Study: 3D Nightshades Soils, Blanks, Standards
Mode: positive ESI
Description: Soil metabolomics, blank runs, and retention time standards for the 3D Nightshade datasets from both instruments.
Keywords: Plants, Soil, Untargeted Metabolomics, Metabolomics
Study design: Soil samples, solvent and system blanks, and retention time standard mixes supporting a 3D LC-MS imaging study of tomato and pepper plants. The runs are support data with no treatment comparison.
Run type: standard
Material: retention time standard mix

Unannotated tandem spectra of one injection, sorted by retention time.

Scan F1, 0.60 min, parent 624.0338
125.992 2
291.935 2
331.953 2
371.971 2
393.970 5
413.978 3
415.971 5
455.984 6
475.993 8
477.987 6
540.003 16
541.006 3
558.015 4
622.029 100
624.031 5

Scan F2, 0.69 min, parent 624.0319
331.954 2
393.967 5
413.975 4
455.985 4
475.994 5
477.990 6
540.007 17
541.014 3
558.016 5
622.029 100
624.029 2

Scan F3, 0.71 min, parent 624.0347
331.954 3
351.960 3
393.969 2
413.976 3
455.985 4
475.992 3
477.987 4
540.004 14
558.016 4
622.030 100
624.034 2

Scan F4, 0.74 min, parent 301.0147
107.062 7
108.068 8
169.062 7
185.082 27
186.089 68
187.094 15
204.030 21
206.029 6
219.046 4
221.058 100
222.062 17
223.056 26
224.057 5

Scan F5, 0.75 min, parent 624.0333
248.981 2
289.947 2
331.953 3
351.957 2
393.971 4
413.976 3
415.971 2
455.987 2
475.991 4
477.989 8
495.994 2
540.004 14
558.016 5
622.029 100
624.029 3

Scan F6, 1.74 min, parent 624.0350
247.927 3
267.942 2
269.935 2
331.953 3
351.959 2
352.942 2
353.950 3
393.971 7
395.964 2
413.978 3
415.969 4
455.987 4
475.990 6
477.991 6
540.004 15
558.015 5
622.029 100
624.041 3

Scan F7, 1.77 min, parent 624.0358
125.991 3
289.944 2
331.954 4
351.960 2
393.970 5
413.973 3
415.974 3
455.989 5
475.992 4
477.990 6
540.005 15
541.008 4
558.017 7
622.029 100
624.034 4

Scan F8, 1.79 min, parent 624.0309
329.959 3
331.951 2
351.960 2
393.969 6
413.974 3
415.972 2
455.988 3
475.996 4
477.988 7
478.991 2
540.005 13
558.016 5
622.029 100
624.034 3

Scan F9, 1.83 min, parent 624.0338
331.952 3
393.969 7
413.974 4
415.974 4
455.985 4
457.986 3
475.993 4
477.990 8
478.994 2
540.005 20
541.005 2
558.021 4
622.030 100
624.035 2

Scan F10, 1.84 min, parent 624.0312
331.952 2
351.959 2
393.971 5
413.975 3
415.975 3
457.985 2
475.991 5
477.990 5
540.006 14
541.010 2
558.015 3
622.030 100
624.034 4

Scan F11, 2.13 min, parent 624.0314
351.957 2
393.970 3
413.973 3
415.976 3
455.987 3
475.991 5
477.989 6
540.004 16
541.004 5
558.017 6
622.028 100

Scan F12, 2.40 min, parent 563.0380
92.049 8
108.045 10
116.026 3
156.011 54
271.031 36
272.030 6
273.032 5
279.090 9
293.013 100
294.014 11
295.009 11
308.977 15
326.988 13
328.982 3
344.999 25
346.002 5
346.997 5
363.010 15
365.005 5

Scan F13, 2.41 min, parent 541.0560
108.044 6
156.012 100
157.014 6
158.007 3
271.032 95
272.034 11
273.028 7

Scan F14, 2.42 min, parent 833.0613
108.044 3
156.011 27
271.032 31
272.033 5
273.028 3
279.090 3
293.014 100
294.015 10
295.009 6
308.977 4
311.022 5
326.989 5
344.998 8
363.012 5
579.003 11
580.004 4
581.001 3
597.013 12
598.014 3
599.011 3

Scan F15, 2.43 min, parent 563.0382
108.046 7
156.011 34
157.013 4
158.010 2
271.031 22
272.033 7
273.029 8
279.086 6
293.013 100
294.016 13
295.009 10
308.977 7
326.986 13
327.994 3
345.000 12
346.008 3
346.991 4
363.011 11

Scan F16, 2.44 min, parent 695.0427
108.045 6
156.011 100
157.014 8
158.008 3
271.032 79
272.033 11
273.027 9
308.978 15
326.988 17
327.989 3
344.999 27
345.999 6
363.009 18
364.011 5
365.003 4
503.955 5
579.003 28
580.004 7
580.998 8
597.012 35
598.013 12
599.008 9

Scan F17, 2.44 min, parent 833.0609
156.011 19
271.031 23
272.033 3
273.027 3
293.014 100
294.016 11
295.009 7
308.978 2
311.023 4
326.990 3
344.999 7
363.010 4
579.001 6
580.004 3
580.997 2
597.012 10
598.015 3
599.011 2

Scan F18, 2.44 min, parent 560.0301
108.044 19
116.028 6
156.011 90
157.013 10
158.005 8
271.030 91
272.033 14
273.026 7
290.012 9
293.012 100
294.018 6
308.977 15
309.977 8
326.988 31
327.982 6
345.000 35
346.001 12
363.010 33
364.011 5
503.955 6

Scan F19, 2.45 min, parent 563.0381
108.044 3
156.011 17
157.015 4
271.030 20
272.035 5
279.092 4
293.012 100
294.016 11
295.009 8
308.979 5
311.024 5
326.988 5
344.999 11
346.004 5
346.992 3
363.010 7
364.024 3

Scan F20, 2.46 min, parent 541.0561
108.044 10
116.027 3
156.011 100
157.013 9
158.008 5
271.031 86
272.034 11
273.028 7

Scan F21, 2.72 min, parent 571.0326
108.044 9
156.012 100
157.014 6
158.008 4
285.021 87
286.023 10
287.018 34
288.019 3

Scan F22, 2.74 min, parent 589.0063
108.045 3
156.010 23
157.013 2
285.019 15
286.023 3
287.015 4
307.002 100
308.003 9
308.999 10
322.969 4
324.965 5
325.011 4
340.978 4
358.986 9
360.985 2
377.000 7
377.998 2
378.995 4

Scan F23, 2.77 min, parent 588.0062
92.050 5
108.043 4
156.011 20
285.020 18
287.018 5
301.071 11
302.074 6
307.002 100
308.001 9
322.971 5
324.966 4
325.009 6
340.975 5
358.987 9
376.998 6

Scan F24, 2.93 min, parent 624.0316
331.954 3
351.962 2
393.968 4
413.976 4
415.971 4
455.987 4
475.992 3
477.986 7
540.005 13
541.012 3
558.014 6
622.028 100
624.030 3

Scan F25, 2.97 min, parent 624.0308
287.949 2
331.951 4
393.968 2
413.979 2
415.975 3
455.985 3
475.993 5
477.990 4
540.006 18
558.018 4
622.028 100
624.034 3

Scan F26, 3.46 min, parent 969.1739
311.080 22
312.080 4
333.063 6
349.027 32
350.032 6
353.025 5
367.037 31
368.041 4
385.050 100
385.154 4
386.052 17
387.046 5
403.059 4
513.064 9
513.576 4
659.100 82
660.102 29
661.102 13
662.109 4

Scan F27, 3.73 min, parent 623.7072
133.086 3
287.941 2
333.946 2
413.979 4
415.974 4
455.988 3
475.988 3
477.985 5
540.003 13
558.011 6
622.029 100

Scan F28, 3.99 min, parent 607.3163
105.069 3
117.070 2
191.083 3
205.101 2
233.131 21
234.134 4
278.190 100
279.193 23
280.198 2

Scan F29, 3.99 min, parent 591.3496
117.070 2
233.132 14
234.135 3
278.191 100
279.193 22

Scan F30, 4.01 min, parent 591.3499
105.070 2
117.070 3
191.085 2
233.132 15
234.136 2
278.191 100
279.193 22
280.195 3

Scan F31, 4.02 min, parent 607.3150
102.067 5
133.085 10
144.074 7
166.091 5
177.112 8
191.087 5
210.124 5
233.132 18
234.135 6
278.190 100
279.192 37
280.198 6

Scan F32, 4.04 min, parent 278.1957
91.054 17
105.071 47
115.054 8
117.071 47
129.070 18
141.070 7
155.086 47
178.078 22
179.085 34
191.086 87
192.091 20
193.101 16
203.085 13
204.093 24
205.102 56
206.104 8
207.116 7
218.110 58
219.112 12
233.135 100
234.136 43
278.192 80

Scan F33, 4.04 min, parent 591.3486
117.069 3
191.086 3
233.132 14
234.135 4
278.191 100
279.193 19

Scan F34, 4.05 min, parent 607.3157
105.068 3
133.086 3
191.085 3
205.100 3
233.132 23
234.135 6
278.190 100
279.193 25
280.195 4

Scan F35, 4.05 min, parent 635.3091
102.068 8
117.070 4
124.081 4
133.086 11
146.094 4
166.088 4
177.112 5
188.100 6
191.084 4
233.133 18
234.134 3
278.190 100
279.194 23
312.122 24
313.124 8

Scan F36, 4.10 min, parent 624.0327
269.939 2
289.944 3
331.955 4
393.970 6
413.972 4
415.973 4
455.991 3
475.991 3
477.990 8
540.006 17
541.011 3
558.017 3
622.029 100
624.029 5

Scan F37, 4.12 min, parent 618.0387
102.068 41
124.080 55
131.070 19
133.087 83
134.090 30
144.077 36
146.092 48
155.101 26
166.089 36
177.113 43
393.965 30
415.972 20
475.989 33
477.983 37
540.007 100
558.015 30

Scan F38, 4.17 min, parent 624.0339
289.941 2
331.952 3
351.958 3
393.971 7
413.976 3
415.971 2
455.985 3
457.983 3
475.994 5
477.986 8
540.006 15
541.007 3
558.016 5
622.028 100
624.033 2

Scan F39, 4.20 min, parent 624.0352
287.949 2
289.944 2
291.941 2
331.950 2
351.959 4
393.970 5
413.977 2
415.972 3
455.983 3
475.993 7
477.988 7
540.006 15
558.018 4
622.030 100

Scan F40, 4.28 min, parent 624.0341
269.935 2
289.943 5
309.955 2
331.955 3
351.956 3
393.968 6
413.975 5
415.973 2
455.986 3
475.990 5
477.989 8
540.005 15
541.008 3
558.014 5
622.029 100

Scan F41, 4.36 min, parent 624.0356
247.932 2
269.933 2
329.957 2
331.955 2
351.961 3
373.961 3
393.972 6
413.981 3
415.967 4
455.987 5
475.990 3
476.991 2
477.989 7
540.007 16
541.005 3
558.013 5
622.029 100

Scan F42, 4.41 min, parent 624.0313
125.988 2
267.939 3
287.947 2
290.011 3
291.934 2
309.953 2
393.973 4
413.976 4
415.969 3
455.986 3
457.985 3
475.991 4
477.989 7
540.003 15
541.004 4
558.016 4
622.028 100

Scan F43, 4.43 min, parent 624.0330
289.945 2
290.927 2
331.955 3
333.957 2
393.970 3
413.975 4
415.969 5
455.988 3
475.993 3
477.990 7
540.005 13
541.004 2
558.014 8
622.029 100
624.031 3

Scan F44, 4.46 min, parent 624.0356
269.938 2
331.953 2
373.966 2
393.970 4
413.976 4
455.987 4
475.994 5
477.988 6
540.006 15
541.009 5
558.016 5
622.029 100
624.030 6

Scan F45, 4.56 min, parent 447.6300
258.080 2
268.097 49
269.099 11
280.063 3
294.101 3
298.075 4
304.098 2
305.079 29
306.083 3
314.085 100
315.089 9
316.084 9
323.088 5
334.095 7
342.064 4
360.073 7
378.081 3

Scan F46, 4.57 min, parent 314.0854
184.111 12
212.109 7
240.069 7
258.077 6
268.096 100
269.101 19
270.103 5
276.091 11
280.063 6
286.106 4
298.073 8
299.086 5
305.080 4
306.085 5
312.089 11
314.086 8

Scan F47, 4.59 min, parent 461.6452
268.096 22
269.099 4
300.126 2
311.104 8
312.086 7
319.095 42
320.098 8
321.092 18
328.101 100
329.103 12
330.096 3
356.079 2
370.094 3
374.089 4
388.103 2

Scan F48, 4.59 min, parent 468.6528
268.095 10
319.096 51
320.097 4
328.102 100
329.103 8
388.105 2
468.654 8

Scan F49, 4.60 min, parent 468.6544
268.096 11
319.095 61
320.098 4
328.101 100
329.103 8
330.097 2
388.105 3
468.652 8

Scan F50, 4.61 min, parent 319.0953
184.111 4
212.107 11
268.095 100
269.098 18
280.063 4
286.107 4
298.073 5
310.074 6
312.086 3
316.084 6
319.095 30

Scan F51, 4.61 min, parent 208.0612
169.537 9
178.543 20
184.111 35
187.548 39
188.053 7
196.553 100
197.052 19
205.561 8

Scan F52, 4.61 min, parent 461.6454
268.095 27
269.099 6
311.105 3
312.085 5
319.094 38
320.103 4
321.090 15
328.101 100
329.103 7
330.096 4
356.077 4
374.090 3
375.094 2
388.104 4

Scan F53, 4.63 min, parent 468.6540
268.097 17
269.100 4
319.096 47
319.138 5
320.098 6
321.099 2
322.105 3
327.080 3
328.101 100
329.103 7
330.098 2
336.100 2
340.113 2
374.095 3
388.107 2
468.656 6

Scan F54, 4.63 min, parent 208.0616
184.111 36
196.554 100
197.058 10
205.556 10

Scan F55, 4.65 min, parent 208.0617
125.986 19
184.111 47
187.546 19
196.553 100

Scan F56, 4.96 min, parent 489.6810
268.097 13
269.100 2
305.081 4
314.087 11
319.097 15
328.103 28
329.104 3
333.114 79
334.114 7
342.119 100
343.120 9
344.114 3
370.096 2
388.107 2
489.679 21

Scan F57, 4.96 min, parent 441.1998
268.097 19
269.101 5
305.082 7
314.086 17
316.084 3
319.095 16
328.102 32
329.102 4
333.113 47
334.113 9
342.118 100
343.120 10
344.113 2
378.087 3
388.104 4

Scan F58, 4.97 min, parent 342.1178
212.109 6
240.070 4
258.083 4
268.097 100
269.100 17
270.103 4
276.090 5
280.064 3
286.106 6
298.075 4
299.077 3
301.101 3
305.079 5
314.087 14
316.084 7
319.093 7
327.083 5
328.103 20
329.105 4
333.112 10
334.098 6
342.117 24

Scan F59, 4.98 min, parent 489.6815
268.098 11
269.101 2
305.082 4
314.087 11
319.097 14
328.103 30
329.105 3
333.114 73
334.115 5
342.119 100
343.120 10
489.680 20

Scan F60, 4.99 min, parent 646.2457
268.099 78
269.101 11
305.082 3
308.089 3
314.087 4
314.140 17
315.142 3
319.098 15
328.103 20
333.114 80
334.116 8
336.125 100
336.723 6
337.125 34
342.120 82
343.121 9
344.114 2
489.681 47
490.182 34
490.683 15
491.183 3

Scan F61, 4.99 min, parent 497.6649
268.098 72
269.100 13
327.084 13
328.084 4
340.101 5
341.099 100
342.042 2
342.100 19
343.097 4
358.036 2
370.074 17
371.077 4
384.075 2
386.069 17
387.072 6
414.101 3

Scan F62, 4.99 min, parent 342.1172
212.106 8
240.069 4
241.107 3
258.079 5
268.097 100
269.101 19
270.104 3
276.090 6
286.108 6
294.103 3
298.076 6
305.083 5
314.085 20
316.084 8
319.097 12
327.082 3
328.102 26
329.102 4
333.110 14
334.098 6
335.104 3
342.117 33

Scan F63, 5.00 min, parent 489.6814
268.098 14
269.100 3
305.082 5
314.086 11
319.098 18
328.103 34
329.104 3
333.113 77
334.114 6
342.119 100
343.121 9
370.096 2
388.107 3
489.679 21
